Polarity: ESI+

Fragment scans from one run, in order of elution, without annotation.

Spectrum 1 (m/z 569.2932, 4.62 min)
moz = { 128.0627, 386.1261, 387.2354, 395.2036, 531.3475, 566.3102, 566.3740, 567.3187, 567.3718, 569.2926 };
ab = { 6, 6, 6, 6, 7, 10, 24, 16, 6, 100 };

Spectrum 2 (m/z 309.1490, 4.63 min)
moz = { 107.0472, 147.0449, 162.0645, 166.0871, 229.0928, 235.0762, 236.0782, 267.0977, 307.1891, 309.1459 };
ab = { 27, 22, 28, 16, 14, 39, 16, 19, 17, 100 };

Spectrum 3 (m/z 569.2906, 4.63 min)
moz = { 149.0960, 224.1195, 243.1272, 245.1409, 301.0788, 341.1527, 566.3722, 567.3080, 567.3457, 569.2933 };
ab = { 6, 5, 6, 4, 5, 6, 27, 20, 11, 100 };

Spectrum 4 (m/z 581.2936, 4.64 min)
moz = { 163.0762, 209.0795, 411.1979, 533.2509, 563.3928, 565.3061, 578.3350, 579.2474, 579.3377, 581.3010 };
ab = { 12, 14, 13, 12, 12, 14, 26, 13, 49, 100 };

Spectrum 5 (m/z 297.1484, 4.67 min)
moz = { 99.0789, 177.1662, 211.0716, 219.0788, 237.0905, 238.0990, 279.1430, 279.1938, 279.2299, 297.1498 };
ab = { 22, 17, 19, 10, 19, 10, 46, 10, 22, 100 };

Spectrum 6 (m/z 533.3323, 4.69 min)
moz = { 125.0933, 245.1398, 345.2309, 373.2179, 387.2348, 497.3054, 515.3206, 516.3297, 531.2999, 531.3676 };
ab = { 64, 31, 36, 100, 76, 40, 98, 62, 58, 56 };

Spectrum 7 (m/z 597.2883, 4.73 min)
moz = { 119.0832, 227.1241, 321.1723, 410.1847, 576.3335, 594.3041, 594.3380, 595.3181, 595.3888, 597.2911 };
ab = { 6, 8, 6, 7, 6, 8, 7, 15, 8, 100 };

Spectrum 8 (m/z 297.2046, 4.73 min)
moz = { 133.0665, 145.0983, 160.9881, 171.1158, 209.1456, 222.1925, 247.1241, 259.2041, 288.1276, 297.2047 };
ab = { 16, 31, 21, 22, 21, 17, 19, 20, 20, 100 };

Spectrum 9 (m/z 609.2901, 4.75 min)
moz = { 125.1006, 135.1526, 147.1150, 295.1480, 571.3465, 595.2876, 606.3245, 606.3946, 607.3295, 609.2875 };
ab = { 6, 6, 7, 6, 6, 6, 8, 9, 17, 100 };

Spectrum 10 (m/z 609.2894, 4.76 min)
moz = { 133.0694, 209.0759, 241.1960, 269.0526, 423.1949, 435.1957, 449.2564, 606.3178, 607.3099, 609.2892 };
ab = { 11, 19, 9, 9, 15, 9, 10, 8, 23, 100 };

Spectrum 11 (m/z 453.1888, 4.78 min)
moz = { 153.0792, 219.8663, 289.1768, 291.1642, 295.0894, 341.2547, 406.6919, 451.2298, 451.2726, 453.1917 };
ab = { 9, 12, 12, 10, 12, 17, 10, 12, 23, 100 };

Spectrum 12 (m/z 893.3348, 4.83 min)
moz = { 117.0438, 137.0606, 145.0294, 177.0541, 178.0574, 203.1022, 351.1628, 355.1170, 505.2201, 685.4550 };
ab = { 9, 13, 16, 100, 14, 13, 13, 20, 9, 9 };

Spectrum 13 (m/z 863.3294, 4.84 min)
moz = { 177.0548, 178.0571, 327.1376, 351.1666, 353.1260, 366.1385, 475.2090, 509.2475, 861.4614, 861.8132 };
ab = { 100, 28, 15, 16, 12, 10, 14, 11, 12, 11 };

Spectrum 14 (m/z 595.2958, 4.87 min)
moz = { 143.1055, 145.1049, 165.0506, 211.0936, 291.1084, 453.2546, 535.3327, 592.3203, 593.3171, 593.3555 };
ab = { 32, 27, 29, 35, 28, 28, 31, 45, 84, 100 };

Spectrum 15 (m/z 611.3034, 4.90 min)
moz = { 177.0926, 211.0933, 213.1141, 227.1269, 423.2027, 437.2181, 438.2177, 573.3568, 609.3156, 611.3065 };
ab = { 2, 2, 2, 2, 10, 6, 2, 2, 4, 100 };

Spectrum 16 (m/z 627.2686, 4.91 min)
moz = { 245.9386, 246.0789, 439.1589, 457.1775, 624.0288, 625.0372, 625.3044, 625.3412, 625.3762, 627.2687 };
ab = { 18, 10, 20, 14, 100, 16, 20, 15, 13, 56 };

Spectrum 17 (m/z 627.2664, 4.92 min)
moz = { 269.9483, 436.2013, 608.2943, 622.0328, 623.2991, 624.0295, 624.3080, 625.0332, 625.3202, 627.2744 };
ab = { 14, 16, 14, 17, 21, 98, 100, 21, 34, 42 };

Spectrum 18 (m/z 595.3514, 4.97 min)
moz = { 227.1281, 387.2410, 409.2218, 415.2260, 437.2169, 539.3199, 557.3265, 593.2845, 593.3245, 595.3451 };
ab = { 12, 34, 26, 17, 19, 20, 12, 17, 42, 100 };

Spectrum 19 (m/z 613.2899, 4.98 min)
moz = { 189.1152, 227.1308, 228.1292, 245.0674, 263.0836, 301.1003, 425.1815, 453.1785, 611.3032, 613.2885 };
ab = { 21, 26, 15, 19, 15, 14, 47, 23, 47, 100 };

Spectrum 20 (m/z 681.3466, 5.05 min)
moz = { 167.1108, 227.1233, 235.1422, 237.0760, 493.2424, 647.3334, 678.3732, 678.4167, 679.3898, 681.3449 };
ab = { 9, 8, 8, 8, 14, 10, 8, 8, 16, 100 };

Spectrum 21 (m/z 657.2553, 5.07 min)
moz = { 227.1268, 243.0327, 261.0455, 262.0439, 317.0660, 413.1208, 469.1517, 470.1529, 655.2693, 657.2558 };
ab = { 74, 25, 48, 12, 11, 17, 47, 12, 15, 100 };

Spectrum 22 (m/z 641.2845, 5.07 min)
moz = { 209.0479, 227.0612, 227.1290, 245.0675, 263.0803, 453.1811, 454.1857, 471.1831, 639.3399, 641.2873 };
ab = { 7, 19, 18, 12, 20, 41, 9, 7, 8, 100 };

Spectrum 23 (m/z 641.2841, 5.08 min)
moz = { 227.1246, 245.0706, 301.0934, 453.1799, 454.1770, 471.1920, 638.2959, 639.3075, 639.3834, 641.2874 };
ab = { 24, 40, 11, 20, 10, 32, 12, 12, 20, 100 };

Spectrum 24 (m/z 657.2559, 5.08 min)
moz = { 225.0238, 227.1275, 243.0334, 261.0429, 317.0667, 413.1266, 469.1479, 470.1447, 655.3696, 657.2591 };
ab = { 23, 63, 30, 56, 15, 22, 28, 17, 22, 100 };

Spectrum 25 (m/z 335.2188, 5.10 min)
moz = { 99.0814, 123.0463, 169.0268, 237.0781, 263.1080, 287.1909, 322.1914, 333.1447, 333.2028, 335.2222 };
ab = { 9, 8, 8, 8, 11, 9, 8, 9, 15, 100 };

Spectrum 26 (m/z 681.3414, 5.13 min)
moz = { 125.0922, 171.1019, 245.0543, 269.1825, 493.2436, 494.2395, 678.3840, 679.3339, 679.4128, 681.3488 };
ab = { 12, 13, 17, 13, 12, 13, 17, 23, 17, 100 };

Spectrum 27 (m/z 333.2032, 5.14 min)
moz = { 113.0926, 149.0593, 197.1966, 224.1070, 287.1989, 295.1234, 323.1674, 331.1476, 331.1984, 333.2010 };
ab = { 9, 13, 9, 9, 9, 10, 9, 9, 21, 100 };

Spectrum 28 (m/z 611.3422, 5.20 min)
moz = { 159.0988, 195.1295, 229.1402, 303.2291, 428.3491, 609.2814, 609.3159, 609.3626, 609.3997, 611.3415 };
ab = { 13, 15, 12, 12, 13, 18, 24, 28, 13, 100 };

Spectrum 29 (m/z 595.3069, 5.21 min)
moz = { 209.1187, 211.0959, 245.0744, 296.6871, 338.1836, 407.2043, 421.2205, 580.3195, 593.3282, 595.3098 };
ab = { 7, 7, 7, 6, 7, 15, 13, 7, 27, 100 };

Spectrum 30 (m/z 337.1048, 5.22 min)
moz = { 207.1339, 211.0663, 217.1009, 223.0671, 235.1056, 277.1781, 303.1237, 325.6754, 335.2148, 337.1061 };
ab = { 6, 5, 5, 5, 5, 6, 5, 5, 42, 100 };

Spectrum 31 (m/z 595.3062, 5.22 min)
moz = { 165.1332, 351.2274, 387.2270, 407.2087, 437.2218, 459.2696, 592.3063, 593.2829, 593.3311, 595.3107 };
ab = { 7, 7, 8, 10, 8, 7, 8, 11, 29, 100 };

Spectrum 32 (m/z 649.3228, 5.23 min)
moz = { 163.0377, 171.1021, 227.1250, 229.0906, 337.1045, 377.2263, 646.3557, 647.3081, 647.3929, 649.3229 };
ab = { 15, 14, 13, 12, 14, 13, 15, 15, 14, 100 };

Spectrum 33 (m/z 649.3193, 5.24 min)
moz = { 99.0491, 249.1034, 333.1993, 368.2346, 423.1967, 646.3536, 646.4012, 647.3134, 647.3982, 649.3192 };
ab = { 9, 9, 10, 12, 10, 14, 11, 24, 10, 100 };

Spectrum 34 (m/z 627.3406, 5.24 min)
moz = { 227.1275, 245.9422, 383.2263, 415.2334, 439.2308, 542.0033, 623.0281, 624.0314, 625.0116, 625.3479 };
ab = { 27, 14, 12, 15, 13, 13, 12, 100, 14, 20 };

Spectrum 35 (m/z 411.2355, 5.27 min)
moz = { 95.0832, 129.0654, 147.1179, 193.1525, 211.0965, 223.1054, 339.1963, 409.2560, 409.2887, 411.2343 };
ab = { 5, 5, 5, 6, 9, 6, 7, 7, 8, 100 };

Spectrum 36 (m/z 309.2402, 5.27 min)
moz = { 95.0867, 123.0800, 163.0740, 165.0924, 206.1625, 226.1022, 275.1940, 290.2136, 291.1910, 309.2411 };
ab = { 11, 11, 11, 13, 11, 8, 10, 8, 8, 100 };

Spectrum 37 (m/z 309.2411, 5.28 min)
moz = { 81.0671, 273.1817, 275.2029, 288.1143, 291.1947, 292.1896, 293.2091, 307.1503, 307.1871, 309.2390 };
ab = { 8, 8, 8, 8, 10, 11, 17, 11, 11, 100 };

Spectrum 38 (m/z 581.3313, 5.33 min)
moz = { 265.1397, 339.2524, 395.2356, 421.2279, 423.1993, 578.3320, 578.8647, 579.3083, 579.3529, 581.3324 };
ab = { 15, 7, 9, 16, 7, 12, 9, 28, 23, 100 };

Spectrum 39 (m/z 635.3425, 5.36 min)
moz = { 305.1579, 317.2097, 321.1936, 337.2333, 477.3065, 632.3417, 632.3968, 633.3206, 633.3715, 635.3414 };
ab = { 14, 14, 17, 17, 14, 18, 16, 17, 31, 100 };

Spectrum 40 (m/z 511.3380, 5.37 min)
moz = { 123.0798, 131.0899, 320.1579, 353.1931, 371.6970, 468.0465, 475.3121, 495.3239, 509.3050, 511.3417 };
ab = { 7, 5, 5, 5, 5, 5, 5, 5, 11, 100 };

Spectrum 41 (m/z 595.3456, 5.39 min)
moz = { 125.0924, 155.1098, 227.1240, 251.0989, 292.2184, 310.2382, 553.2836, 591.3100, 593.3271, 595.3381 };
ab = { 7, 7, 7, 9, 8, 8, 7, 7, 25, 100 };

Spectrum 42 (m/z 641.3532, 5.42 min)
moz = { 125.0964, 227.1287, 355.2031, 389.2057, 415.2335, 453.2535, 624.3661, 638.3673, 639.3365, 641.3602 };
ab = { 19, 100, 19, 20, 23, 49, 18, 18, 24, 22 };

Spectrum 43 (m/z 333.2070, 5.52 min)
moz = { 79.0526, 151.1061, 199.0231, 212.0847, 220.0858, 286.1484, 315.1991, 331.1803, 331.2190, 333.2029 };
ab = { 9, 10, 9, 9, 9, 9, 9, 15, 9, 100 };

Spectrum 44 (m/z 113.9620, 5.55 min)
moz = { 74.9350, 90.9462, 94.8984, 100.9410, 100.9583, 108.9579, 113.9625 };
ab = { 3, 49, 6, 12, 5, 7, 100 };

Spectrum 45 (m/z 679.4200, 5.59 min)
moz = { 184.0700, 191.1041, 335.2094, 491.3211, 676.3713, 676.4127, 677.3582, 677.4024, 677.4943, 679.4179 };
ab = { 5, 3, 3, 9, 3, 5, 10, 11, 3, 100 };

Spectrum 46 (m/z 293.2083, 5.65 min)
moz = { 95.0914, 136.1215, 145.1005, 152.1156, 157.0510, 165.0889, 173.0998, 199.0809, 266.0670, 293.2103 };
ab = { 7, 7, 12, 8, 9, 9, 10, 8, 8, 100 };

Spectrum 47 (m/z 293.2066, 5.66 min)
moz = { 115.0532, 135.1205, 247.2032, 248.2137, 251.0164, 261.1005, 269.1543, 288.1404, 291.1953, 293.2107 };
ab = { 6, 9, 6, 9, 9, 6, 8, 8, 7, 100 };

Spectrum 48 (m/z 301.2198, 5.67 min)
moz = { 95.0849, 121.0978, 133.1010, 147.1158, 149.0964, 213.1599, 255.2128, 282.2773, 284.2341, 301.2170 };
ab = { 13, 13, 11, 12, 13, 13, 13, 22, 11, 100 };

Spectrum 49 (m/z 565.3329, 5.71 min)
moz = { 121.1022, 184.0763, 185.1026, 201.1189, 415.2928, 435.2217, 563.2819, 563.3143, 563.3539, 565.3295 };
ab = { 11, 17, 14, 10, 10, 11, 12, 17, 53, 100 };

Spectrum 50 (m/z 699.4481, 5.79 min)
moz = { 143.1057, 156.0617, 187.1217, 289.1783, 302.9296, 528.3065, 535.3284, 697.4147, 697.4556, 699.4410 };
ab = { 12, 6, 7, 8, 7, 5, 7, 13, 10, 100 };

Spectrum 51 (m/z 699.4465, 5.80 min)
moz = { 292.2012, 417.2948, 557.2797, 695.4251, 696.3413, 696.4222, 697.3130, 697.3978, 697.4385, 699.4479 };
ab = { 6, 6, 7, 7, 7, 11, 6, 13, 20, 100 };

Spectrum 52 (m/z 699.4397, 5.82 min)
moz = { 105.0849, 251.1696, 415.2360, 429.2549, 455.3302, 569.3087, 696.4069, 697.3701, 697.4454, 699.4384 };
ab = { 12, 12, 12, 12, 11, 11, 20, 12, 25, 100 };

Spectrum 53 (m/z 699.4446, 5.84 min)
moz = { 159.1066, 319.1498, 343.2044, 679.4398, 680.4156, 696.3827, 696.4286, 697.3735, 697.4214, 699.4441 };
ab = { 9, 10, 11, 11, 12, 13, 23, 22, 30, 100 };

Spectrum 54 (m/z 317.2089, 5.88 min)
moz = { 149.0602, 155.0450, 239.2319, 240.2443, 245.2321, 255.2222, 263.2387, 313.0485, 315.1913, 317.2102 };
ab = { 8, 5, 9, 8, 5, 6, 6, 6, 6, 100 };

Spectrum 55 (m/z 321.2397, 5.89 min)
moz = { 95.0488, 135.1157, 155.0714, 195.1310, 273.1711, 301.1734, 302.1795, 303.2343, 319.2016, 321.2440 };
ab = { 14, 13, 10, 10, 15, 14, 20, 14, 16, 100 };

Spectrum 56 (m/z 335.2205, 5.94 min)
moz = { 149.0960, 155.9962, 183.9900, 232.0869, 240.1574, 257.2011, 269.1364, 310.1779, 333.1564, 335.2197 };
ab = { 10, 7, 7, 7, 10, 8, 8, 7, 8, 100 };

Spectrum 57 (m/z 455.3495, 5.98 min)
moz = { 123.1137, 135.1167, 149.1314, 191.1759, 435.3424, 437.3368, 439.3194, 453.2857, 453.3270, 455.3561 };
ab = { 11, 11, 12, 12, 11, 11, 21, 15, 15, 100 };

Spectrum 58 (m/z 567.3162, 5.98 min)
moz = { 86.1094, 156.9901, 337.2203, 393.2223, 409.0619, 564.3253, 564.3712, 565.2960, 565.3782, 567.3171 };
ab = { 7, 6, 6, 6, 6, 10, 8, 7, 17, 100 };

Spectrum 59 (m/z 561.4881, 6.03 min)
moz = { 97.0977, 125.0958, 149.1293, 235.1398, 303.1236, 347.2178, 558.8024, 559.2964, 559.3520, 561.4828 };
ab = { 12, 14, 12, 14, 17, 12, 13, 13, 19, 100 };

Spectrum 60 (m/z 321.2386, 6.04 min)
moz = { 109.1021, 263.0487, 263.1336, 279.1146, 288.1379, 297.1161, 297.1386, 303.2224, 319.2198, 321.2397 };
ab = { 7, 7, 11, 7, 10, 7, 7, 7, 24, 100 };

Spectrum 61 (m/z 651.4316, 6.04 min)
moz = { 231.1214, 237.0285, 333.1701, 335.1684, 336.1716, 353.1803, 354.1772, 615.4061, 648.4226, 649.3873 };
ab = { 13, 14, 23, 100, 23, 62, 25, 30, 15, 33 };

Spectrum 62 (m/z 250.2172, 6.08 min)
moz = { 115.0751, 134.9699, 151.1429, 178.0515, 180.9995, 190.1677, 215.0955, 227.9562, 240.2382, 250.2162 };
ab = { 10, 7, 10, 9, 10, 12, 9, 7, 9, 100 };

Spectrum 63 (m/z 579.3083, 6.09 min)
moz = { 207.1019, 239.2013, 249.1516, 285.0158, 301.1406, 307.2270, 541.3281, 577.3286, 577.3710, 579.3166 };
ab = { 12, 12, 16, 15, 24, 15, 14, 72, 33, 100 };

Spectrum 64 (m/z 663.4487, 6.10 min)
moz = { 123.0813, 193.1586, 205.1247, 223.1365, 457.3428, 475.3409, 645.4333, 646.4362, 660.3989, 661.4152 };
ab = { 48, 42, 100, 58, 45, 43, 48, 53, 60, 75 };

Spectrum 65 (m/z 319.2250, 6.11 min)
moz = { 83.0854, 188.0717, 267.0275, 287.1678, 287.7077, 297.1049, 303.9121, 315.1149, 317.1963, 319.2242 };
ab = { 5, 5, 6, 5, 5, 8, 5, 5, 6, 100 };

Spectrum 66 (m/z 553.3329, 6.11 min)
moz = { 165.0820, 201.1535, 211.0986, 227.1409, 275.1543, 291.1937, 431.2668, 535.3372, 551.3497, 553.3338 };
ab = { 15, 11, 17, 16, 9, 12, 9, 10, 28, 100 };

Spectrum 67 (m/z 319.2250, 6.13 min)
moz = { 95.0835, 99.9858, 112.9685, 133.0972, 170.1127, 267.1728, 285.1562, 308.2059, 317.2133, 319.2260 };
ab = { 5, 5, 5, 5, 6, 6, 5, 6, 11, 100 };

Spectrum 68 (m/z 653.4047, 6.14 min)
moz = { 161.1336, 184.0752, 289.1617, 309.1769, 319.2223, 373.2637, 651.3666, 651.4064, 651.4360, 653.3983 };
ab = { 15, 18, 12, 13, 13, 15, 14, 17, 20, 100 };

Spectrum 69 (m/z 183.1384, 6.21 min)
moz = { 90.9455, 96.9740, 97.9672, 113.9626, 141.9580, 142.9639, 148.9787, 159.9700, 177.9772, 183.1378 };
ab = { 21, 8, 10, 26, 100, 8, 9, 87, 9, 88 };

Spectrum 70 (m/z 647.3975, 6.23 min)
moz = { 173.0967, 333.1573, 351.1601, 352.1659, 369.1720, 370.1734, 439.3211, 645.3475, 645.3874, 647.3906 };
ab = { 12, 16, 75, 24, 88, 17, 18, 13, 30, 100 };

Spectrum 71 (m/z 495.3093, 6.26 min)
moz = { 104.1057, 115.0540, 124.9974, 184.0745, 185.0753, 379.7003, 477.2888, 493.3354, 493.3804, 495.3061 };
ab = { 26, 13, 23, 99, 11, 11, 16, 33, 15, 100 };

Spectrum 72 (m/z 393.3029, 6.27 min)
moz = { 119.0861, 146.9693, 335.1725, 369.1756, 370.1728, 375.2978, 391.2100, 391.2398, 391.2833, 393.3072 };
ab = { 9, 10, 16, 40, 13, 10, 11, 11, 34, 100 };

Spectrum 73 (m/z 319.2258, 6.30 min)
moz = { 165.1300, 167.1427, 204.0797, 213.1670, 217.0719, 226.9947, 244.2156, 261.1316, 317.2152, 319.2248 };
ab = { 2, 2, 2, 2, 2, 2, 2, 2, 3, 100 };

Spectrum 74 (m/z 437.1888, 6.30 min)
moz = { 305.1039, 307.1127, 309.1007, 325.1266, 396.1628, 414.1739, 415.1748, 432.1857, 435.2740, 435.3239 };
ab = { 5, 20, 5, 6, 7, 100, 15, 7, 7, 4 };

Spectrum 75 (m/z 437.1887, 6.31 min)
moz = { 292.0923, 305.0976, 307.1174, 309.1336, 325.1241, 341.1197, 414.1742, 415.1700, 432.1899, 435.3385 };
ab = { 7, 15, 19, 9, 7, 12, 100, 22, 9, 9 };

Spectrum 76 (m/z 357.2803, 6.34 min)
moz = { 107.0804, 189.1640, 201.1273, 202.1401, 253.2152, 281.2474, 285.0975, 299.2541, 337.2279, 357.2785 };
ab = { 8, 12, 8, 9, 7, 12, 8, 7, 7, 100 };

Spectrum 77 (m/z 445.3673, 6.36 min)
moz = { 145.0985, 173.1264, 175.1515, 367.3015, 411.3672, 425.3022, 425.3437, 427.3575, 443.3429, 445.3702 };
ab = { 16, 22, 17, 14, 17, 20, 23, 31, 34, 100 };

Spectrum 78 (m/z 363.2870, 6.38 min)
moz = { 83.0473, 133.1017, 211.0141, 235.0006, 307.1583, 345.2740, 347.2537, 351.1605, 357.1361, 361.3083 };
ab = { 100, 83, 63, 71, 79, 63, 77, 67, 79, 65 };

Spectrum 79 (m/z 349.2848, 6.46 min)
moz = { 97.1001, 120.0793, 179.9850, 267.1082, 267.8682, 291.2684, 309.1753, 341.0150, 347.2523, 349.2835 };
ab = { 4, 3, 3, 4, 3, 3, 3, 3, 4, 100 };

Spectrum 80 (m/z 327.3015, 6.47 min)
moz = { 85.0983, 89.0703, 95.0839, 282.2839, 283.2882, 299.3082, 300.3107, 307.2646, 309.2740, 327.3023 };
ab = { 7, 48, 8, 25, 17, 23, 9, 9, 6, 100 };

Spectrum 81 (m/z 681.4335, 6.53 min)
moz = { 253.1429, 351.2586, 411.2823, 490.3366, 523.3005, 622.0293, 661.4720, 678.4250, 679.4146, 681.4319 };
ab = { 2, 3, 2, 2, 2, 3, 3, 6, 10, 100 };

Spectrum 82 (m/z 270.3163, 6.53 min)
moz = { 111.1149, 142.9661, 160.0703, 165.0400, 167.0456, 168.9950, 209.0402, 209.0963, 220.8528, 270.3186 };
ab = { 9, 8, 9, 9, 10, 8, 9, 10, 11, 100 };

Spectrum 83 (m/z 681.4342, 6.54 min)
moz = { 309.1451, 353.2458, 413.2486, 435.3188, 493.3285, 494.3387, 665.4119, 679.3428, 679.3987, 681.4337 };
ab = { 1, 2, 1, 1, 4, 2, 1, 1, 4, 100 };

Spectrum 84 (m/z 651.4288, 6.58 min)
moz = { 229.0548, 245.0485, 321.2380, 335.1674, 353.1785, 371.1873, 372.1907, 649.3833, 649.4317, 651.4288 };
ab = { 11, 18, 33, 26, 39, 75, 14, 9, 19, 100 };

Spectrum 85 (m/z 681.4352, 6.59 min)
moz = { 184.0745, 335.1673, 351.2504, 353.1853, 371.1910, 383.1898, 493.3309, 663.4357, 679.4506, 681.4343 };
ab = { 2, 2, 3, 4, 5, 3, 3, 3, 7, 100 };

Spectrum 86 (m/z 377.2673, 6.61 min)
moz = { 115.9631, 133.0812, 147.1183, 195.1222, 261.0828, 278.0795, 361.3122, 375.2511, 375.2875, 377.2689 };
ab = { 24, 22, 13, 14, 12, 12, 11, 14, 26, 100 };

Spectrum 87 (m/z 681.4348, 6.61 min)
moz = { 227.1230, 361.2365, 385.2151, 441.8027, 493.3448, 643.4188, 678.3918, 679.3878, 679.4426, 681.4366 };
ab = { 5, 3, 3, 4, 6, 5, 6, 7, 11, 100 };

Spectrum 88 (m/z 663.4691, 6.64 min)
moz = { 149.1338, 156.9895, 184.0738, 191.1446, 239.1399, 358.1704, 379.2947, 422.3122, 661.4232, 663.4650 };
ab = { 8, 7, 11, 7, 7, 6, 8, 6, 14, 100 };

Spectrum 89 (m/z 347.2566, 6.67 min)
moz = { 159.0881, 235.0263, 243.9952, 317.2039, 318.1214, 322.6753, 325.6783, 339.7079, 345.2603, 347.2592 };
ab = { 11, 10, 12, 13, 11, 12, 10, 10, 10, 100 };

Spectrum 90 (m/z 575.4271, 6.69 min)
moz = { 159.1194, 263.1282, 317.1351, 395.3650, 396.3752, 413.3771, 414.3849, 415.3806, 558.4120, 573.3594 };
ab = { 14, 91, 100, 24, 16, 67, 36, 10, 10, 15 };

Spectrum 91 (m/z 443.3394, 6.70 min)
moz = { 131.0836, 137.1299, 147.1135, 161.1360, 182.9503, 185.1306, 407.3293, 423.3508, 441.3370, 443.3406 };
ab = { 5, 5, 5, 4, 4, 4, 5, 5, 12, 100 };

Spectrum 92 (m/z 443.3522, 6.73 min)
moz = { 109.0996, 121.0999, 135.1165, 143.0714, 145.1006, 245.2282, 425.3810, 441.2968, 441.3367, 441.3753 };
ab = { 90, 51, 59, 67, 48, 57, 100, 67, 78, 56 };

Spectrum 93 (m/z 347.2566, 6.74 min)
moz = { 89.0544, 97.0312, 187.1502, 193.1590, 223.2061, 286.3218, 306.8058, 334.3992, 345.2314, 347.2583 };
ab = { 10, 11, 10, 13, 13, 12, 10, 10, 11, 100 };

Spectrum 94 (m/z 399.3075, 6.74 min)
moz = { 74.9315, 113.9630, 115.9597, 133.9689, 325.9831, 356.9961, 365.3068, 366.9953, 397.2772, 399.3104 };
ab = { 9, 15, 27, 21, 9, 28, 12, 14, 10, 100 };

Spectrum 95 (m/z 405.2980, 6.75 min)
moz = { 125.1299, 135.1197, 185.1451, 253.2122, 264.2749, 359.2873, 382.1961, 391.3042, 403.3108, 405.2987 };
ab = { 5, 5, 5, 4, 5, 5, 6, 4, 6, 100 };

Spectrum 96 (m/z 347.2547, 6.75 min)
moz = { 147.1159, 169.0845, 173.1368, 294.1348, 299.1656, 316.2199, 331.2672, 337.2230, 345.1729, 347.2575 };
ab = { 9, 10, 9, 10, 9, 10, 19, 10, 11, 100 };

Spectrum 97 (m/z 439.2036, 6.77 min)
moz = { 279.0836, 398.1774, 414.1891, 416.1892, 417.1898, 418.1881, 419.3501, 434.2005, 437.3042, 437.3488 };
ab = { 4, 13, 5, 100, 21, 6, 7, 6, 5, 5 };

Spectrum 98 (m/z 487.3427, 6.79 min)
moz = { 215.1437, 416.1885, 423.3217, 439.3192, 440.3214, 441.3414, 469.3320, 470.3343, 471.3436, 485.3248 };
ab = { 4, 4, 11, 9, 5, 5, 100, 30, 9, 46 };

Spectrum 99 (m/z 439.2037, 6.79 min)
moz = { 279.0831, 309.1305, 398.1793, 414.1921, 416.1882, 417.1900, 421.3656, 423.3293, 434.2015, 437.3405 };
ab = { 10, 5, 10, 5, 100, 15, 5, 8, 8, 5 };

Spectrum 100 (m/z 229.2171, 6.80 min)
moz = { 85.0981, 95.0835, 123.0787, 131.9763, 171.0926, 187.1147, 199.1433, 209.0276, 219.1314, 229.2198 };
ab = { 13, 13, 8, 12, 10, 8, 8, 7, 10, 100 };
